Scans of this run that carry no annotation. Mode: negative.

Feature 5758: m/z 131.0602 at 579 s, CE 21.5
Ion m/z, INTENSITY
85.064, 0.08
87.044, 0.18
99.924, 0.26
110.942, 0.03
113.925, 0.66
131.060, 1.00

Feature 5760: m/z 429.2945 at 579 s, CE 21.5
Ion m/z, INTENSITY
147.055, 0.05
162.024, 0.03
163.033, 0.31
401.300, 0.16
429.294, 1.00

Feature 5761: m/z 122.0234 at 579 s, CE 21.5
Ion m/z, INTENSITY
71.004, 0.38
76.039, 0.06
94.028, 0.46
107.872, 0.06
122.023, 1.00

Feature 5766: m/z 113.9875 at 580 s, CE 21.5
Ion m/z, INTENSITY
68.994, 1.00
69.998, 0.83
97.930, 0.32
113.988, 0.17

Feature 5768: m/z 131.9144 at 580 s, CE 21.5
Ion m/z, INTENSITY
99.924, 0.06
100.932, 0.07
115.919, 1.00

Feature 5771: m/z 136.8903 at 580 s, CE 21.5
Ion m/z, INTENSITY
79.089, 0.02
93.033, 0.16
136.891, 1.00

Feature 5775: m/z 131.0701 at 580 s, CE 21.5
Ion m/z, INTENSITY
59.012, 0.05
85.065, 0.15
87.044, 0.27
98.938, 0.06
99.924, 0.50
113.925, 1.00
131.070, 0.24

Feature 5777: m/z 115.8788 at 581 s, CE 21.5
Ion m/z, INTENSITY
68.992, 0.53
99.924, 1.00

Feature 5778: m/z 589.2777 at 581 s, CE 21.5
Ion m/z, INTENSITY
100.932, 0.22
115.919, 0.41
158.974, 1.00

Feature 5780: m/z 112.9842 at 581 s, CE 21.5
Ion m/z, INTENSITY
68.994, 1.00
112.984, 0.10

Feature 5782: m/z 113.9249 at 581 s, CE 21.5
Ion m/z, INTENSITY
68.994, 0.32
69.998, 0.29
97.930, 0.11
113.925, 1.00

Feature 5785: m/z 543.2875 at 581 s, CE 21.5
Ion m/z, INTENSITY
68.994, 0.10
112.984, 1.00
163.033, 0.16

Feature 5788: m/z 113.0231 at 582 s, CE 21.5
Ion m/z, INTENSITY
68.994, 1.00

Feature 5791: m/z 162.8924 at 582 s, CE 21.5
Ion m/z, INTENSITY
60.918, 0.02
94.910, 0.02
101.923, 0.02
114.044, 0.02
118.923, 0.02
118.991, 0.07
119.049, 0.07
122.898, 0.01
162.893, 1.00

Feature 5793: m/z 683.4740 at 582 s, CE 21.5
Ion m/z, INTENSITY
75.943, 0.03
125.096, 0.05
163.033, 0.04
173.081, 0.03
187.096, 0.05
229.107, 0.03
417.216, 0.06
513.379, 0.08
527.396, 0.07
683.474, 1.00

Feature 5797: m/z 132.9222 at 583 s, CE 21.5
Ion m/z, INTENSITY
69.096, 0.09
100.932, 0.08
115.919, 1.00
116.920, 0.05
132.922, 0.21

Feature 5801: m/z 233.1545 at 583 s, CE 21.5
Ion m/z, INTENSITY
68.962, 0.21
83.048, 0.02
159.065, 0.02
233.154, 1.00

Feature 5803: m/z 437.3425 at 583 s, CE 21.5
Ion m/z, INTENSITY
112.984, 0.05
112.991, 0.01
181.088, 0.01
421.298, 0.01
431.992, 0.01
437.343, 1.00

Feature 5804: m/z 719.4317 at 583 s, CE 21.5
Ion m/z, INTENSITY
161.126, 0.04
163.032, 0.12
389.159, 0.05
673.426, 1.00

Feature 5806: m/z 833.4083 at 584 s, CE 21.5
Ion m/z, INTENSITY
100.932, 0.18
115.919, 0.45
158.974, 1.00

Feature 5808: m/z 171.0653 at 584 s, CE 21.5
Ion m/z, INTENSITY
57.068, 0.08
59.012, 0.06
71.049, 0.09
109.064, 0.12
111.080, 0.10
127.075, 1.00
150.107, 0.07
153.163, 0.08
171.065, 0.41

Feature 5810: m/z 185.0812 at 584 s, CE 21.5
Ion m/z, INTENSITY
65.998, 0.05
66.057, 0.04
97.065, 0.06
123.080, 0.06
125.095, 0.09
140.899, 0.70
141.091, 0.58
156.894, 1.00
185.081, 0.43

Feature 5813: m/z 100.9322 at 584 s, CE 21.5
Ion m/z, INTENSITY
99.924, 0.27
100.902, 0.01
100.925, 0.27
100.932, 1.00
100.966, 0.01

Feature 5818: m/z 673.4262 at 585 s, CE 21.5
Ion m/z, INTENSITY
147.055, 0.03
163.032, 0.35
219.100, 0.02
283.264, 0.03
287.122, 0.15
333.128, 0.06
361.160, 0.03
389.154, 0.17
407.164, 0.12
673.425, 1.00

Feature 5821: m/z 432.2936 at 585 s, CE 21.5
Ion m/z, INTENSITY
148.059, 0.02
163.032, 0.04
164.022, 0.02
164.036, 0.02
165.028, 0.17
166.032, 0.06
168.083, 0.02
279.172, 0.02
404.301, 0.16
432.295, 1.00

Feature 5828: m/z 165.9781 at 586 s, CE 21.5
Ion m/z, INTENSITY
57.974, 0.01
134.006, 0.01
165.978, 1.00

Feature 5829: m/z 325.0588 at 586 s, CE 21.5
Ion m/z, INTENSITY
161.017, 0.01
162.025, 0.29
163.033, 0.15
325.059, 1.00

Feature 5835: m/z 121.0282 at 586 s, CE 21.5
Ion m/z, INTENSITY
78.946, 0.02
94.028, 0.03
121.028, 1.00

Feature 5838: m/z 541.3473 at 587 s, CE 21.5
Ion m/z, INTENSITY
147.055, 0.05
158.974, 0.04
162.025, 0.11
163.033, 0.83
245.076, 0.27
271.090, 0.04
513.350, 0.19
523.335, 0.09
541.346, 1.00

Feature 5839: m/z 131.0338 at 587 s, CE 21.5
Ion m/z, INTENSITY
69.033, 0.04
70.968, 0.04
85.065, 0.11
87.043, 0.24
98.937, 0.05
99.924, 0.28
113.925, 1.00
131.034, 0.15

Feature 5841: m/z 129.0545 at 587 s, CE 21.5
Ion m/z, INTENSITY
70.914, 0.31
70.918, 0.66
84.937, 0.20
84.983, 0.24
85.028, 0.78
99.924, 1.00
101.023, 0.20
129.054, 0.21

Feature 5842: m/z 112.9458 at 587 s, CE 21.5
Ion m/z, INTENSITY
68.994, 1.00

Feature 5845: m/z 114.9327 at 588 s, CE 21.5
Ion m/z, INTENSITY
68.994, 0.11
97.930, 0.10
99.924, 0.83
114.933, 1.00

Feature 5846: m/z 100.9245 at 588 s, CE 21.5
Ion m/z, INTENSITY
99.924, 0.35
100.902, 0.01
100.925, 0.33
100.932, 1.00
100.966, 0.01

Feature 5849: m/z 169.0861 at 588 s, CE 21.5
Ion m/z, INTENSITY
69.048, 0.52
69.053, 0.36
71.049, 0.07
97.064, 0.06
115.974, 0.04
123.080, 0.05
125.060, 0.10
125.096, 1.00
169.086, 0.45

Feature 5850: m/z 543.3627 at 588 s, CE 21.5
Ion m/z, INTENSITY
68.994, 0.11
112.984, 1.00
163.033, 0.13
543.362, 0.27

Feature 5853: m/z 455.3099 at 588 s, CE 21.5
Ion m/z, INTENSITY
66.015, 0.02
71.035, 0.09
138.007, 0.02
147.056, 0.05
163.033, 0.30
365.914, 0.02
427.316, 0.12
455.310, 1.00

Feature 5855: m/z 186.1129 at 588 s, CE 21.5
Ion m/z, INTENSITY
71.073, 0.13
125.096, 0.61
142.093, 0.03
142.897, 0.17
158.892, 0.26
186.113, 1.00

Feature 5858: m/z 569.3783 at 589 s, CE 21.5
Ion m/z, INTENSITY
112.984, 0.05
147.055, 0.03
162.026, 0.02
163.033, 0.26
207.014, 0.01
225.184, 0.01
361.197, 0.01
398.909, 0.01
541.383, 0.11
569.378, 1.00

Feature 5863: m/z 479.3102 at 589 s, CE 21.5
Ion m/z, INTENSITY
53.998, 0.02
76.078, 0.02
82.875, 0.02
163.032, 0.02
219.129, 0.02
316.135, 0.02
355.865, 0.02
379.885, 0.02
479.310, 1.00

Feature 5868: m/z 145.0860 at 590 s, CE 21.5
Ion m/z, INTENSITY
99.925, 0.05
100.932, 0.63
101.060, 0.04
101.932, 0.07
115.919, 1.00
116.919, 0.09
116.927, 0.04

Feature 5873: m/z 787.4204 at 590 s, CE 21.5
Ion m/z, INTENSITY
68.994, 0.15
112.984, 1.00

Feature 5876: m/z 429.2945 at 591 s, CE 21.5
Ion m/z, INTENSITY
147.055, 0.04
162.024, 0.02
163.032, 0.26
401.299, 0.16
429.294, 1.00

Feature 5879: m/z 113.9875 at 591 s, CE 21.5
Ion m/z, INTENSITY
59.049, 0.06
68.994, 1.00
69.998, 0.88
97.930, 0.34
113.987, 0.23

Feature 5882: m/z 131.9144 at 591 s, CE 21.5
Ion m/z, INTENSITY
99.924, 0.07
100.932, 0.07
115.919, 1.00

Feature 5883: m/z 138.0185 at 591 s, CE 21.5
Ion m/z, INTENSITY
94.028, 0.03
108.020, 0.07
138.018, 1.00

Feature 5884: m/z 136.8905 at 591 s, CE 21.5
Ion m/z, INTENSITY
93.033, 0.25
97.059, 0.03
136.891, 1.00

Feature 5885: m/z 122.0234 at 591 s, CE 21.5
Ion m/z, INTENSITY
94.028, 0.42
115.955, 0.05
122.023, 1.00

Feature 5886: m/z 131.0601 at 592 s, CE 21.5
Ion m/z, INTENSITY
56.027, 0.04
65.029, 0.03
85.064, 0.07
87.044, 0.17
99.924, 0.21
113.925, 0.60
131.060, 1.00

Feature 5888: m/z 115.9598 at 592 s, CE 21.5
Ion m/z, INTENSITY
68.985, 0.21
68.990, 0.32
99.924, 1.00
115.957, 0.06

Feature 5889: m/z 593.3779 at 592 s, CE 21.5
Ion m/z, INTENSITY
69.918, 0.24
112.984, 0.08
163.033, 1.00

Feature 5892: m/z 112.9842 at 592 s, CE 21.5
Ion m/z, INTENSITY
68.994, 1.00
112.984, 0.10

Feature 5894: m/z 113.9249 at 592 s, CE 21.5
Ion m/z, INTENSITY
68.994, 0.29
69.051, 0.24
69.998, 0.31
97.930, 0.12
113.925, 1.00

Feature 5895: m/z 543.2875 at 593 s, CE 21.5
Ion m/z, INTENSITY
68.994, 0.11
112.984, 1.00
163.033, 0.21
367.263, 0.06
515.367, 0.08

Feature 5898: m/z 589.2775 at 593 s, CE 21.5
Ion m/z, INTENSITY
100.932, 0.18
115.919, 0.43
158.974, 1.00
543.368, 0.04

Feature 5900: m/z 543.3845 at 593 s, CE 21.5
Ion m/z, INTENSITY
68.994, 0.04
112.984, 0.47
163.033, 0.13
367.266, 0.03
515.366, 0.05
543.380, 1.00

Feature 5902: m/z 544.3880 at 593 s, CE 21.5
Ion m/z, INTENSITY
68.994, 0.04
112.984, 0.31
113.988, 0.02
163.033, 0.08
164.036, 0.02
368.268, 0.01
516.371, 0.04
544.385, 1.00

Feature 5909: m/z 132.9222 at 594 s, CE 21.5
Ion m/z, INTENSITY
100.932, 0.09
115.919, 1.00
116.920, 0.05
132.922, 0.18

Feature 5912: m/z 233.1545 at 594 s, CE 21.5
Ion m/z, INTENSITY
51.059, 0.01
71.064, 0.01
83.049, 0.01
159.065, 0.01
163.033, 0.01
188.942, 0.01
191.822, 0.01
233.154, 1.00

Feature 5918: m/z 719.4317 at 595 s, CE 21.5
Ion m/z, INTENSITY
112.984, 0.12
118.873, 0.09
158.974, 0.11
191.053, 0.08
230.136, 0.09
427.088, 0.09
463.423, 0.08
531.474, 0.10
673.427, 1.00

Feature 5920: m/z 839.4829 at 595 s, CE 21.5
Ion m/z, INTENSITY
501.258, 1.00

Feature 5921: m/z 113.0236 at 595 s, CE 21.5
Ion m/z, INTENSITY
68.994, 1.00

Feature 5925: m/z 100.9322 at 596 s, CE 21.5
Ion m/z, INTENSITY
99.924, 0.30
100.898, 0.01
100.925, 0.27
100.932, 1.00
100.963, 0.01

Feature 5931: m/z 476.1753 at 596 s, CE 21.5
Ion m/z, INTENSITY
52.172, 0.06
52.650, 0.05
62.815, 0.05
70.300, 0.43
87.404, 0.05
97.186, 0.05
130.740, 0.05
165.978, 1.00
251.692, 0.05
307.191, 0.05

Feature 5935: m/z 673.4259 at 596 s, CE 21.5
Ion m/z, INTENSITY
112.984, 0.03
147.055, 0.04
163.033, 0.46
219.147, 0.07
287.122, 0.10
333.127, 0.07
355.063, 0.03
389.157, 0.17
407.165, 0.09
673.427, 1.00

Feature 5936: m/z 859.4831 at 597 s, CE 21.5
Ion m/z, INTENSITY
68.994, 0.14
112.984, 1.00

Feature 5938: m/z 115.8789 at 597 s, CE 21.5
Ion m/z, INTENSITY
99.924, 1.00
115.877, 0.04

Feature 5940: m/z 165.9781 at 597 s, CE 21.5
Ion m/z, INTENSITY
57.974, 0.01
134.006, 0.01
165.978, 1.00

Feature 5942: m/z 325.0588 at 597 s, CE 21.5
Ion m/z, INTENSITY
115.049, 0.01
142.928, 0.01
162.025, 0.28
163.032, 0.15
215.965, 0.01
246.000, 0.01
279.232, 0.01
307.191, 0.01
307.221, 0.01
325.059, 1.00

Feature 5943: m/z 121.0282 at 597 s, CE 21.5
Ion m/z, INTENSITY
70.024, 0.02
94.028, 0.03
121.028, 1.00

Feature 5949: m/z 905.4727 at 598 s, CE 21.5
Ion m/z, INTENSITY
100.932, 0.20
115.919, 0.51
158.974, 1.00
163.033, 0.12

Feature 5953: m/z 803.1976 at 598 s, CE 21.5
Ion m/z, INTENSITY
91.020, 0.20
158.974, 0.08
165.040, 1.00
223.028, 0.59
239.059, 0.53
536.907, 0.05

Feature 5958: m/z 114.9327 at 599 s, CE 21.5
Ion m/z, INTENSITY
68.994, 0.14
97.930, 0.11
99.924, 0.82
114.933, 1.00

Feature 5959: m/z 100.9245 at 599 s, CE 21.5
Ion m/z, INTENSITY
99.924, 0.36
100.899, 0.01
100.925, 0.34
100.932, 1.00
100.963, 0.01

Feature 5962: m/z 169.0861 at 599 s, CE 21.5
Ion m/z, INTENSITY
71.049, 0.07
97.065, 0.07
125.059, 0.10
125.096, 1.00
141.091, 0.04
169.086, 0.44

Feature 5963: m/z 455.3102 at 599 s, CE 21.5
Ion m/z, INTENSITY
94.092, 0.03
147.056, 0.05
162.024, 0.03
163.032, 0.26
427.315, 0.14
455.310, 1.00

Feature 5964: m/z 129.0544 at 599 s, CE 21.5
Ion m/z, INTENSITY
52.995, 0.20
70.917, 1.00
85.028, 0.65
99.924, 0.68
101.023, 0.25
129.054, 0.48

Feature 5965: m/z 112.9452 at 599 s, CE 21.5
Ion m/z, INTENSITY
68.949, 0.04
68.994, 1.00

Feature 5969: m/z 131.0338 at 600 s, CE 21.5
Ion m/z, INTENSITY
53.000, 0.04
69.041, 1.00
85.064, 0.09
87.044, 0.25
98.938, 0.05
99.924, 0.31
113.925, 0.88
131.034, 0.13

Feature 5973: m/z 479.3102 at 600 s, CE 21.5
Ion m/z, INTENSITY
53.258, 0.06
70.632, 0.02
479.310, 1.00

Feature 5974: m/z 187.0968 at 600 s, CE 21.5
Ion m/z, INTENSITY
59.012, 0.04
68.988, 0.07
68.992, 0.33
113.925, 0.03
125.096, 0.47
142.897, 0.10
143.898, 0.14
158.892, 0.16
159.893, 0.24
187.097, 1.00

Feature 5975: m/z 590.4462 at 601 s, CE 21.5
Ion m/z, INTENSITY
129.052, 0.01
469.126, 0.01
590.446, 1.00

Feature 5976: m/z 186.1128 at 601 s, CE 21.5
Ion m/z, INTENSITY
125.096, 0.74
142.897, 0.11
158.892, 0.26
186.113, 1.00

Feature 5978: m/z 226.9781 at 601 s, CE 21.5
Ion m/z, INTENSITY
68.994, 0.05
112.984, 1.00
130.834, 0.04
209.118, 0.07

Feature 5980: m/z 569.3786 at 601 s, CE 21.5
Ion m/z, INTENSITY
112.984, 0.02
147.055, 0.03
163.033, 0.27
253.218, 0.01
541.382, 0.12
569.378, 1.00

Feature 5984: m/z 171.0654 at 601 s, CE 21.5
Ion m/z, INTENSITY
109.064, 0.11
114.933, 0.08
122.854, 0.08
127.075, 1.00
127.111, 0.13
149.952, 0.08
171.065, 0.36

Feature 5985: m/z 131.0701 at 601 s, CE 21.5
Ion m/z, INTENSITY
85.064, 0.13
87.044, 0.27
98.938, 0.07
99.924, 0.29
113.023, 0.06
113.925, 1.00
131.070, 0.21

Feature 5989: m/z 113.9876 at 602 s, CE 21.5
Ion m/z, INTENSITY
68.994, 1.00
69.998, 0.93
97.930, 0.28
113.987, 0.16

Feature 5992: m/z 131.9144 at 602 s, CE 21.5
Ion m/z, INTENSITY
99.924, 0.06
100.932, 0.06
115.919, 1.00

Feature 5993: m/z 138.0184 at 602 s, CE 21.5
Ion m/z, INTENSITY
108.020, 0.12
129.086, 0.04
138.018, 1.00

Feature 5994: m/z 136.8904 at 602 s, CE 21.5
Ion m/z, INTENSITY
93.033, 0.28
136.891, 1.00

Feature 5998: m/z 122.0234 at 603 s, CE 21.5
Ion m/z, INTENSITY
64.627, 0.05
70.157, 0.31
70.161, 0.21
91.626, 0.05
93.574, 0.06
94.028, 0.36
97.265, 0.05
122.024, 1.00

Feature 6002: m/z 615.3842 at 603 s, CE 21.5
Ion m/z, INTENSITY
53.917, 0.12
150.911, 0.11
158.974, 0.13
296.122, 0.12
316.708, 0.14
569.377, 1.00

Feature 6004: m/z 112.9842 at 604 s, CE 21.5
Ion m/z, INTENSITY
68.994, 1.00
112.984, 0.10

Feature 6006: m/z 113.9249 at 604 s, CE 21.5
Ion m/z, INTENSITY
68.994, 0.58
69.998, 0.49
97.930, 0.13
113.925, 1.00

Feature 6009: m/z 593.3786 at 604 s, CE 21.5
Ion m/z, INTENSITY
112.984, 0.04
163.033, 1.00

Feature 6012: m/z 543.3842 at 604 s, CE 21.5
Ion m/z, INTENSITY
81.883, 0.01
107.025, 0.01
112.984, 0.03
140.008, 0.01
163.033, 0.06
245.828, 0.01
367.265, 0.04
440.926, 0.01
515.368, 0.02
543.384, 1.00

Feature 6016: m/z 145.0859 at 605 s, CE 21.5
Ion m/z, INTENSITY
83.049, 0.05
99.924, 0.07
100.932, 0.63
101.059, 0.06
101.932, 0.07
115.919, 1.00
116.920, 0.14
116.927, 0.05
145.086, 0.05

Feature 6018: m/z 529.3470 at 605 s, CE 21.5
Ion m/z, INTENSITY
65.004, 0.02
147.056, 0.04
162.024, 0.03
163.033, 0.45
169.972, 0.03
245.075, 0.25
426.650, 0.02
501.353, 0.10
511.334, 0.08
529.349, 1.00

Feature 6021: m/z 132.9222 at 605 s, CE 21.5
Ion m/z, INTENSITY
100.932, 0.07
115.919, 1.00
116.920, 0.06
132.922, 0.20

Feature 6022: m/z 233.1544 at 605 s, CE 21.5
Ion m/z, INTENSITY
50.898, 0.01
83.049, 0.01
96.936, 0.01
139.065, 0.01
159.065, 0.01
163.033, 0.01
188.942, 0.01
233.154, 1.00

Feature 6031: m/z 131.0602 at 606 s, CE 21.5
Ion m/z, INTENSITY
52.988, 0.04
70.877, 0.17
85.064, 0.08
87.043, 0.18
99.924, 0.10
113.925, 0.25
114.850, 0.03
131.060, 1.00

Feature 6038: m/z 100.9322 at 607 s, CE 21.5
Ion m/z, INTENSITY
99.924, 0.34
100.925, 0.37
100.932, 1.00
101.023, 0.02

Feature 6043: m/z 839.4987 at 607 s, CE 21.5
Ion m/z, INTENSITY
60.944, 0.01
61.987, 0.02
70.913, 0.03
70.917, 0.03
163.033, 0.02
372.693, 0.01
560.083, 0.01
687.280, 0.01
839.498, 1.00

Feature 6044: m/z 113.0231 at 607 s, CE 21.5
Ion m/z, INTENSITY
68.994, 1.00

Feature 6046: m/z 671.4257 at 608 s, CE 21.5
Ion m/z, INTENSITY
163.032, 1.00
671.424, 0.04

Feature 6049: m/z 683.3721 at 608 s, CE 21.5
Ion m/z, INTENSITY
68.994, 0.10
112.984, 1.00

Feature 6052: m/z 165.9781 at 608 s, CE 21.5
Ion m/z, INTENSITY
57.974, 0.01
134.006, 0.01
165.978, 1.00

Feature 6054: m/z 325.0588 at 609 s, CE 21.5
Ion m/z, INTENSITY
57.033, 0.01
78.938, 0.01
112.026, 0.02
161.017, 0.02
162.025, 0.28
163.032, 0.16
270.051, 0.01
325.059, 1.00

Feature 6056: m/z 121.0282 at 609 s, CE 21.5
Ion m/z, INTENSITY
56.207, 0.03
63.364, 0.03
70.282, 0.25
80.562, 0.03
94.028, 0.04
94.420, 0.03
97.269, 0.03
98.323, 0.03
109.238, 0.03
121.028, 1.00

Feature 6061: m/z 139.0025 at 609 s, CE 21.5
Ion m/z, INTENSITY
111.007, 1.00
114.155, 0.48
139.002, 0.99

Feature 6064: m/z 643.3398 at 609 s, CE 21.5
Ion m/z, INTENSITY
53.016, 0.06
68.994, 0.11
112.984, 1.00
115.919, 0.08
158.974, 0.08
163.033, 0.06
165.978, 0.22
200.907, 0.06
286.992, 0.05
297.324, 0.06

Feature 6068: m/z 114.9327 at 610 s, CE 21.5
Ion m/z, INTENSITY
68.994, 0.27
90.115, 0.03
97.930, 0.09
99.924, 0.71
114.933, 1.00

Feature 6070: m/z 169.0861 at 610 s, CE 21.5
Ion m/z, INTENSITY
71.049, 0.12
97.064, 0.06
110.096, 0.05
125.060, 0.09
125.096, 1.00
169.086, 0.44

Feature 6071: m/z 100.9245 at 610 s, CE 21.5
Ion m/z, INTENSITY
57.033, 0.03
61.928, 0.02
88.108, 0.02
100.925, 1.00

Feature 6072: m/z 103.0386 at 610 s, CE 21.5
Ion m/z, INTENSITY
57.033, 1.00
59.049, 0.30
100.925, 0.25
103.038, 0.56

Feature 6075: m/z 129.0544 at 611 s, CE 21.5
Ion m/z, INTENSITY
52.974, 0.22
69.030, 0.23
70.915, 0.88
70.919, 0.49
85.028, 1.00
99.924, 0.41
101.023, 0.21
129.054, 0.34

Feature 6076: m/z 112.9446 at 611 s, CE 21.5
Ion m/z, INTENSITY
68.994, 1.00

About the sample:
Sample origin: Solanum lycopersicum
Instrument: Thermo Q Exactive Plus Orbitrap
Study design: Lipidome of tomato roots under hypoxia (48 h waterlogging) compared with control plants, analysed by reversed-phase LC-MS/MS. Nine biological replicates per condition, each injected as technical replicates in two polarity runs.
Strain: Moneymaker
Material: roots
Method: C30 reversed phase, negative mode
Extract: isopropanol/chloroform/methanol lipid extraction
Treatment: control (no waterlogging)
Title: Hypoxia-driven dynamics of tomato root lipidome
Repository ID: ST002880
